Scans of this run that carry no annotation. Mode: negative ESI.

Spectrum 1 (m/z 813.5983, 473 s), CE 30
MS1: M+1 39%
strong (>30%): 74.9561 112.9845 130.9088 243.1385 284.7743 302.8287 352.0445 406.1449 433.4172 702.3256 715.0527
medium (5-30%): 423.9877

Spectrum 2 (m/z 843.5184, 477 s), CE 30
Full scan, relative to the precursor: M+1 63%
strong (>30%): 127.0732 206.7719 224.8129 292.8174 302.8254 302.9365 305.2498 397.1190 562.4056 654.7402 758.9656

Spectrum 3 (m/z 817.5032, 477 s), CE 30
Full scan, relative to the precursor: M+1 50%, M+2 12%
strong (>30%): 279.2330
medium (5-30%): 104.0376 141.9877 271.0930 289.8684 302.8320 569.4050 590.9543 643.9950 813.1908

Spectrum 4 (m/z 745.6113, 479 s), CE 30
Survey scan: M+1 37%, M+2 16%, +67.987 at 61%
strong (>30%): 64.0279 133.0641 302.8354 304.0175 309.8432 369.2401 737.2308

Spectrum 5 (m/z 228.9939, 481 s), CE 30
strong (>30%): 112.9845 182.9878
medium (5-30%): 68.9945
weak (<5%): 52.0327 122.1284 163.1876

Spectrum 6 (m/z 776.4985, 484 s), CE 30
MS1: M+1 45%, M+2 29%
strong (>30%): 67.0493 302.8313 336.3917 354.9421 356.0305 400.1519 645.1347 776.5052

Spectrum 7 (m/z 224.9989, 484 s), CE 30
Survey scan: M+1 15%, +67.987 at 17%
strong (>30%): 111.0052 181.0074 224.9984
medium (5-30%): 75.9671 92.8573 130.9915 164.8951

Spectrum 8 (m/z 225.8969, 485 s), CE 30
strong (>30%): 54.5729 159.3877 215.1640
medium (5-30%): 50.4569 50.6448 52.8652 86.7323 96.5606 103.2091 109.9156 115.0150 145.5923 174.5717

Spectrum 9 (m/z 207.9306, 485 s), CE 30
strong (>30%): 59.2001 84.9165 90.5103 135.0987 155.2666 192.7302

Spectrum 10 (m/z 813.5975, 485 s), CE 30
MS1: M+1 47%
strong (>30%): 112.9845 163.8234 198.2427 208.9329 288.2104 346.8372 399.9964 453.0518 563.7357 575.5343 623.5416
medium (5-30%): 224.1726 302.8435

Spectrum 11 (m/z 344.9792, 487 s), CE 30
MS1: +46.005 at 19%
strong (>30%): 93.8777 115.0813 271.2989 279.0196 280.9832 305.8049

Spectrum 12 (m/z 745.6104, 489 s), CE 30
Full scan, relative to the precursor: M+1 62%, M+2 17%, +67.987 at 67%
strong (>30%): 57.9797 302.8290 392.3570 703.9496

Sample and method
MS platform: Thermo Q Exactive HF-X Orbitrap
Run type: pooled QC
Method: data-dependent MS2, negative mode
Sample: material: Hep3B Cells; chromatography: Reversed phase; Thermo Accucore C30 (150 x 2.1mm,2.6um)
Study: Hep3B PNPLA3 wild type and PNPLA3(I148M) lipidomics
Accession: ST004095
